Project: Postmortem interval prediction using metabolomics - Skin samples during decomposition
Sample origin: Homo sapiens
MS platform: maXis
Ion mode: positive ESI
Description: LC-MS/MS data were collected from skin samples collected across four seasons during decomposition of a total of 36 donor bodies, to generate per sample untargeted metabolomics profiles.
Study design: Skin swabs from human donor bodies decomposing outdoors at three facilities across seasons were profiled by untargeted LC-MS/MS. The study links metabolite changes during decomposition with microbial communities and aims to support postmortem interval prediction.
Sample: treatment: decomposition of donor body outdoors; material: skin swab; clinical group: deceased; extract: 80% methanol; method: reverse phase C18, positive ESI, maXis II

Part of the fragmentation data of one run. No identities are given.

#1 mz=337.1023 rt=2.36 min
337.0992 999
315.7377 36
311.1930 27

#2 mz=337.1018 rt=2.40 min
337.1025 999
172.0771 28

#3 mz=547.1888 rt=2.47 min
337.1081 999
233.0799 228
115.9630 150
237.0987 126
177.0605 118
235.0959 107
338.1061 85
202.1017 61
337.0187 58
316.1687 46

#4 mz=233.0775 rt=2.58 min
233.0750 999
214.0988 80
228.9474 72
219.0585 64
214.1395 53

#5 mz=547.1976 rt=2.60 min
337.1011 999
337.0515 178
338.1112 168
545.2295 168
233.0692 150
339.2011 123
537.9793 99
229.0528 90
271.1184 82
335.2350 71

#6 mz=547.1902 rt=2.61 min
337.1028 999
338.1031 436
337.0557 233
181.0009 230
336.9914 154
337.0134 140
339.1811 132
356.1325 132
369.0271 130
234.0790 108

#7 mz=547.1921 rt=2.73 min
337.1070 999
338.1086 486
311.2262 108
321.1193 101
255.1465 97
363.0399 93
338.0340 82
249.8690 77
233.0730 71
337.0334 71

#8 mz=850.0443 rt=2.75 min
807.9940 999
808.9962 310
248.8896 158
675.9882 148
808.7690 139
809.9958 135
236.9441 123
563.9814 123
226.9076 101
239.9951 101

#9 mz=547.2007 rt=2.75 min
337.1049 999
338.1096 303
337.0511 266
233.0719 161
233.0604 153
238.9443 135
227.0934 116
545.2004 109
340.9319 96
367.1377 96

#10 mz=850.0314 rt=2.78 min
808.0000 999
850.0424 615
809.0080 144
809.9931 45

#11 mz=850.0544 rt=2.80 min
807.9984 999
850.0530 369
809.0014 326
807.9289 313
675.8212 162
675.9996 161
161.0364 159
228.9002 118
167.0732 116
677.9633 113

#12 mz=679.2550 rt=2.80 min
365.1287 999
337.1068 602
366.1234 204
337.0573 100
338.1025 92
365.0549 75
332.0932 57
362.1437 51
363.1447 51
366.0801 51

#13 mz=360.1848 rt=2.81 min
163.0732 999
345.2032 153
343.1500 123
179.0685 85
162.0686 72

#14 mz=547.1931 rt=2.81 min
337.1017 999
233.0762 371
337.0374 226
137.0600 169
181.0555 163
338.1054 153
339.1104 151
405.0276 147
180.0766 137
265.0866 114

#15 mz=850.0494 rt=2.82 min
808.0013 999
850.0457 450
808.9611 380
809.0232 301
359.9432 290
675.9559 250
180.9949 211
433.0115 194
675.9877 186
330.0368 183

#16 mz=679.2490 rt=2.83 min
365.1402 999
337.1065 427
366.1401 122
338.1025 116
365.0629 52
365.0262 43
366.0860 43

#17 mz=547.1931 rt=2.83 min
337.1105 999
337.0754 352
338.1098 328
133.0885 149
233.0715 146
265.1636 94
309.1337 92
339.2384 92
339.1149 90
177.0575 77

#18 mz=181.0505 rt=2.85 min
181.0469 999
120.0587 187
153.0467 155
159.9718 124

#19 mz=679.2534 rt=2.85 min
365.1363 999
337.1040 702
365.0840 235
366.1382 214
338.1095 115
338.0880 82
367.2097 74
367.1626 72
247.1051 54
598.2841 51

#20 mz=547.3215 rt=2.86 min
337.1012 999
338.1060 213
337.0443 192
233.0863 114
385.1947 104
89.0575 100
133.0876 94
203.1518 85
307.1995 84
337.1564 83

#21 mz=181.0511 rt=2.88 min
181.0534 999
171.0453 232
127.0423 199
157.9799 166

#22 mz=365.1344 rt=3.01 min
285.0204 999
299.1390 885
363.2448 757
172.0907 728
243.1035 728
287.1603 728
169.1388 714
347.2033 685
221.1507 642
175.0662 600

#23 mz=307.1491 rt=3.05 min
307.1499 999
221.0510 178
264.1125 144
305.0848 132
233.0567 106
289.0319 94
163.0700 89
147.0476 87
161.0900 82
305.1923 79

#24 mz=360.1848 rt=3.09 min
163.0713 999
105.0343 660
337.1397 218
164.0677 210
161.0680 164
343.1473 164
167.1489 161
269.1417 135
147.0738 123
189.1178 123

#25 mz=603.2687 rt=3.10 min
415.1634 999
263.0802 235
227.0558 187
245.0732 180
416.1607 164
337.1236 62
227.0262 56
415.0759 56
417.1602 55
434.1880 48

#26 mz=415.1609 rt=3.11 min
245.0650 999
263.0841 949
163.0737 625
227.0613 608
233.0818 396
227.1219 296
283.0669 296
353.1200 296
263.0475 290
165.0814 285

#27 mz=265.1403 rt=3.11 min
209.1090 999
231.1229 820
207.1010 521
248.1255 487
99.0407 478
191.1094 410
249.1537 393
207.1292 376
183.0389 342
247.0797 333

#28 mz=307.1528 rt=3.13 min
307.1541 999
305.1317 294
229.1030 239
245.0776 157
147.0851 153
289.2311 55

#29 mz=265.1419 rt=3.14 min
265.1386 999
163.1107 116
250.1474 111
249.1111 109
231.1472 86
175.0714 84
231.2178 73
221.0802 66
246.1208 64
191.1049 56

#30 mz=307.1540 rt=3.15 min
307.1548 999
241.2234 248
287.2120 240
113.0484 218
105.0316 199
245.1606 195
108.9992 184
199.1090 184
305.1998 173
284.9980 169

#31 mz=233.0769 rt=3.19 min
233.0792 999
160.9902 116
105.0343 95
215.1276 94
217.0770 85
189.1564 76
227.0543 74
105.0212 61
215.0227 59
180.0127 40

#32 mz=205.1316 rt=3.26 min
205.1351 999
178.1187 231
97.0670 181
198.0225 69

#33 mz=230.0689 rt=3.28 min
105.0310 999
160.9932 754
215.0240 671
197.0108 530
106.0376 422
150.0508 361
144.1337 339
149.0797 332
149.0463 314
149.0618 303

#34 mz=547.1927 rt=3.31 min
337.1063 999
338.1079 138
233.0811 108

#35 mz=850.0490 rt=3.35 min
807.9985 999
850.0599 279
808.9832 210
299.9124 100
675.9829 86
317.9237 83
474.1371 78
313.1970 75
473.2835 72
219.1197 71

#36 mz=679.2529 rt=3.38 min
365.1343 999
337.1018 670
366.1399 189
338.0918 91
367.1133 87
367.1977 56
597.9777 55
337.0428 55
307.0896 52
367.1504 49

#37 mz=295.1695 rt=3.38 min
295.1687 999
277.1493 631
219.1391 223
121.0441 153
111.0428 150
157.0862 145
209.1322 145
223.0997 140
285.0750 133
259.1568 125

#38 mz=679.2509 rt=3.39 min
365.1368 999
337.1045 761
366.1401 313
338.1173 133
337.0448 107
367.2153 63
75.8905 56
164.0741 49
267.1029 49
424.1347 49

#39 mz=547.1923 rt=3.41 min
337.1022 999
338.0966 139
233.0745 102
337.0138 54

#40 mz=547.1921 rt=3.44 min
337.1047 999
338.1096 176
337.0467 128
233.0838 95
339.1258 50
337.7616 47
338.0528 41

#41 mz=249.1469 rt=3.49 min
191.0787 999
197.0181 696
163.0026 393

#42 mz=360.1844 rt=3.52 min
163.0749 999
163.0287 147
213.1284 141
301.1112 133
105.0286 122
243.1297 118
344.1544 118
182.0805 109
340.2068 97
190.1337 90

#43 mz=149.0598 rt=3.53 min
149.0618 999
106.0389 156
105.0327 72
87.0457 68
104.9527 14

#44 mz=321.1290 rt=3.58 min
321.1331 999
231.1056 236
265.1031 220
141.1444 216
146.0805 181
205.0787 145
184.9809 110
167.0576 47

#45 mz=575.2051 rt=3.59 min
365.1362 999
337.1035 318
337.0734 278
233.0741 165
365.0769 161
123.0844 88
334.9808 85
566.1317 85
283.0887 84
151.1077 79

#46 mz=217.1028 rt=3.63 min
105.0380 999
215.0303 218
169.9594 214
160.9836 211
179.0082 185
214.9947 178
100.9921 149
190.9511 131
200.1301 127
105.8550 87

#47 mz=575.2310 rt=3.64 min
365.1292 999
337.1033 867
261.1107 667
366.1326 379
233.0725 310
338.1106 210
365.0824 173
365.0454 171
367.1187 163
251.0965 160

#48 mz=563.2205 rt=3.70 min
337.1023 999
251.1248 270
338.1036 233
338.0700 162
228.9690 149
81.0678 144
193.1209 142
351.1534 140
463.2325 140
223.0682 135

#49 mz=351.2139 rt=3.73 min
351.2110 999
349.1815 74
133.0742 68
215.0337 60
343.1867 57
349.2346 57
165.0514 56
181.0391 55
173.1175 53
347.2005 50

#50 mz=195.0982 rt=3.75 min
195.0976 999
176.1425 135

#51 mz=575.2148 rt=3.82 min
365.1331 999
337.1068 566
233.0685 231
335.1996 207
231.0449 177
249.1566 174
521.2938 169
105.0608 166
292.3158 161
349.0841 158

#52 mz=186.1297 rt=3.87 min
186.1312 999
163.1135 335
164.1191 335
114.9521 223
99.1231 208
129.0696 184
163.0855 166
171.1008 163
181.0788 145
181.1188 130

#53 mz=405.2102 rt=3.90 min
163.0724 999
227.1301 305
234.0871 265
149.0954 244
199.0910 236
228.1199 223
90.0389 188
161.0884 175
269.0939 172
387.1822 164

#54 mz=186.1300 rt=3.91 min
163.1136 999
186.1314 638
164.1157 211
181.1160 198
145.1043 163
123.0781 85
75.0172 77
121.1041 71
84.9618 63
94.9969 61

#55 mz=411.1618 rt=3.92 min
411.1599 999
409.2555 226
163.0459 172
249.0565 172
347.1124 162
333.1726 160
165.0890 157
409.1354 142
351.1269 140
394.2222 140

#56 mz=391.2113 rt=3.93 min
373.2251 999
373.1827 571
355.2153 551
231.1195 542
374.1967 411
245.1440 386
217.1367 312
189.1128 304
389.1874 292
149.0270 275

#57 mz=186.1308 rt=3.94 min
163.1174 999
186.1327 526
181.1295 244
164.1198 188
127.1050 179
145.0791 148
99.0816 146
163.9328 132
182.9585 114
163.0773 110

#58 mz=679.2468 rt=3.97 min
365.1353 999
337.1024 512
366.1379 207
338.1113 137
363.1806 60
338.0757 47
243.1044 46
264.1679 45
366.2272 45
476.1072 45

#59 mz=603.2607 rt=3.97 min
365.1349 999
366.1413 363
261.0984 164
315.1519 99
219.1846 94
131.0768 88
323.0677 84
337.2075 80
237.1337 74
337.0998 74

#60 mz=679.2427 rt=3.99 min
365.1357 999
337.1050 500
366.1361 306
338.1125 102
365.0535 75
243.0900 54
107.0533 47

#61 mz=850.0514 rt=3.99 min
807.9977 999
809.0049 194
675.9901 143
809.9963 89
225.9379 81
451.9524 81
175.0971 75
807.7633 70
236.9489 69
583.9677 69

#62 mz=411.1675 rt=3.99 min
411.1671 999
409.2231 378
202.0845 292
161.0883 267
375.1332 238
395.2712 234
149.1038 226
274.1006 226
349.1774 214
348.2268 206

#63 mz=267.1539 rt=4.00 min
151.1151 999
113.1046 876
179.1773 584
215.0221 584
193.0934 494
203.1151 494
209.1048 494
239.0007 494
133.0976 460
221.1549 460

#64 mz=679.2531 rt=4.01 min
365.1348 999
337.1032 468
366.1404 215
338.1052 90
366.0975 85
364.9823 65
337.0466 56
363.2175 56
336.9902 50
485.0690 50

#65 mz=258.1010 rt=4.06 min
164.0801 999
163.0753 885
163.0551 552
215.0264 548
105.0085 464
198.1538 312
104.9913 303
247.0067 295
105.0297 282
164.0589 282

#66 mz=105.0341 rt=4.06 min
105.0294 999
105.0647 150
105.1845 51
104.1073 31

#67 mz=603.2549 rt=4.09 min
365.1293 999
366.1379 385
261.1036 212
367.1410 108
365.0650 91
129.1689 51
347.2265 46
601.3338 42
241.0311 40
384.1757 40

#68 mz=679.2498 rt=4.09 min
365.1352 999
337.1024 413
366.1287 235
338.1099 98
121.0975 71
409.2558 68
425.0914 64
107.0958 56
395.0567 56
279.2021 55

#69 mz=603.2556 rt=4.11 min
365.1349 999
261.1136 255
366.1479 208
366.1168 76
367.1441 46
262.1146 42

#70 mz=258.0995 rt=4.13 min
215.0276 999
163.0752 430
240.1245 388
164.0744 318
178.9944 280
197.0136 271
105.0364 249
191.0556 179
117.0936 167
216.0257 159

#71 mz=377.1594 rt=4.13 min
295.0858 999
149.0617 605
215.0212 529
178.9978 466
277.0801 436
258.1003 402
260.1055 330
185.0795 326
163.0740 318
313.0919 318

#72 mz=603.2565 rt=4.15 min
365.1358 999
261.0979 313
366.1318 204
262.1154 121
387.1923 61
369.2006 60
179.0631 49
177.0565 49
337.0958 41
293.1517 40

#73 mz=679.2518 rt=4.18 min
365.1342 999
337.1090 479
366.1368 221
338.1059 107

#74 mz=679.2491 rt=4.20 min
365.1303 999
337.1044 600
366.1485 185
366.1263 174
281.1478 86
153.0959 55
147.0540 47
237.1505 47
597.9362 44
179.1095 44

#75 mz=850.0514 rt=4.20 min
808.0026 999
850.0591 313
451.9521 160
675.8183 142
807.8752 139
675.9724 132
808.9890 107
235.1233 101
329.1367 98
809.0356 98

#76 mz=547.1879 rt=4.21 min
337.1069 999
338.1008 205
233.0755 152
337.0558 96
218.0925 90
389.0735 72
135.1245 67
270.8097 66
331.0695 66
511.0919 64

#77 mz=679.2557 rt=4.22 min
365.1348 999
337.1022 603
366.1389 355
338.1067 90
79.0467 55
157.0935 52
365.0329 50
363.1916 46
367.0989 44
476.2589 44

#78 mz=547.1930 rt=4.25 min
337.1007 999
338.1048 432
337.0407 203
233.0713 174
261.1005 172
339.1162 119
289.1117 105
443.1999 100
127.0902 89
338.0244 89

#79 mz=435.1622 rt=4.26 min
435.1592 999
245.1367 219
227.1265 114
235.1377 110
377.1646 108
415.2344 87
433.2160 72
378.1463 67
415.1988 67
223.0958 59

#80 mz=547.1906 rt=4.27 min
337.1077 999
233.0760 244
338.0995 171
338.1243 126
545.4534 82
545.2878 65
303.0600 54
338.0529 52
247.1119 51
283.1658 51

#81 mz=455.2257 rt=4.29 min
455.2193 999
243.0965 138
212.0889 132
97.1009 124
160.9971 124
245.1351 115
149.0473 113
239.0704 109
183.1014 103
211.1020 101

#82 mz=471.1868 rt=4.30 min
261.1111 999
259.0951 394
233.0761 234
307.2032 152
453.2328 136
238.0791 126
259.0601 124
179.0299 116
262.0867 114
441.2289 114

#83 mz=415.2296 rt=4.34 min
415.2243 999
227.1354 225
189.1116 200
175.1188 189
109.1100 140
191.0838 115
397.2001 110
369.0347 107
171.0673 98
101.0943 89

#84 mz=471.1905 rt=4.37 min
261.1040 999
261.0778 359
453.2619 276
337.1041 248
469.2282 242
158.1543 227
277.1033 205
185.0598 199
109.1076 187
233.0783 165

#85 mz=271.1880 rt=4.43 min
271.1878 999
195.1395 104
149.0355 87
247.2314 80
228.9989 76
180.1415 72
215.0554 69
253.2150 69

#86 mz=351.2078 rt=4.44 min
181.0862 999
336.0429 983
92.0577 891
349.1860 876
163.1130 861
285.2688 845
293.1639 845
349.1537 815
158.1048 799
282.2810 707

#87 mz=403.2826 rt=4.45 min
226.2164 999
227.2215 212
270.2370 152
271.2422 54
403.2803 52

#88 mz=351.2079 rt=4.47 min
349.1607 999
135.0425 745
293.1508 729
311.1621 697
159.0890 666
165.9909 666
101.0627 650
349.2080 618
190.9980 603
332.3393 539

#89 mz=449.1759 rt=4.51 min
449.1761 999
245.1420 292
333.1015 157
125.0581 152
227.1307 139
241.1416 115
447.2722 113
125.0942 107
447.2215 104
248.1564 97

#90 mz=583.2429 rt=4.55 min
523.2131 999
463.1831 705
343.1472 568
337.1105 556
97.0967 468
240.1156 443
267.1519 425
99.0390 419
419.1628 412
465.2079 412

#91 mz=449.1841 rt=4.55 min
449.1788 999
163.0727 296
245.1249 166
391.0537 163
431.2487 163
189.1273 160
429.2297 160
263.0906 155
337.0192 155
293.1336 147

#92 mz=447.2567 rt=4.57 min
429.2429 999
245.1344 966
227.1304 718
407.0421 685
149.0227 600
227.1094 588
241.1512 464
317.1393 431
191.0366 411
193.0776 398

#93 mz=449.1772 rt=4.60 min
449.1773 999
149.0611 455
149.0220 257
193.0774 244
447.2369 225
327.1426 216
150.0318 205
447.2804 200
150.0621 182
136.0678 157

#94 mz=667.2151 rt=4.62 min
353.1001 999
337.1081 488
354.1015 281
338.1082 116
354.0308 41

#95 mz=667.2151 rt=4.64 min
353.1012 999
337.1107 409
351.2168 320
196.0772 294
354.1052 276
337.0790 250
355.1111 212
649.3504 185
665.4416 185
351.1648 182

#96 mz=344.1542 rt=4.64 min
163.0758 999
105.0375 182
164.0717 125
168.0795 64
302.1631 52
127.1049 51
240.2335 51
165.0681 49
240.1938 47
162.9165 46

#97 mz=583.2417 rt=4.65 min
581.3536 999
267.1399 845
197.1444 771
337.1077 713
525.1880 617
463.1834 500
237.1487 485
249.0488 478
523.2032 433
229.9283 419

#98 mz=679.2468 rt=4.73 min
365.1345 999
337.1016 489
366.1425 197
366.1232 190
338.1058 94
335.2198 44

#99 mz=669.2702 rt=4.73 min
669.2686 999
609.2261 171
337.1103 168
609.2574 164
610.2654 164
287.1518 141
337.0780 123
169.1027 118
195.0971 114
549.2247 93

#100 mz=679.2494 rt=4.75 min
365.1309 999
337.1020 580
366.1378 193
338.1106 173
365.0647 105
367.1019 43
365.0295 42
367.1362 41
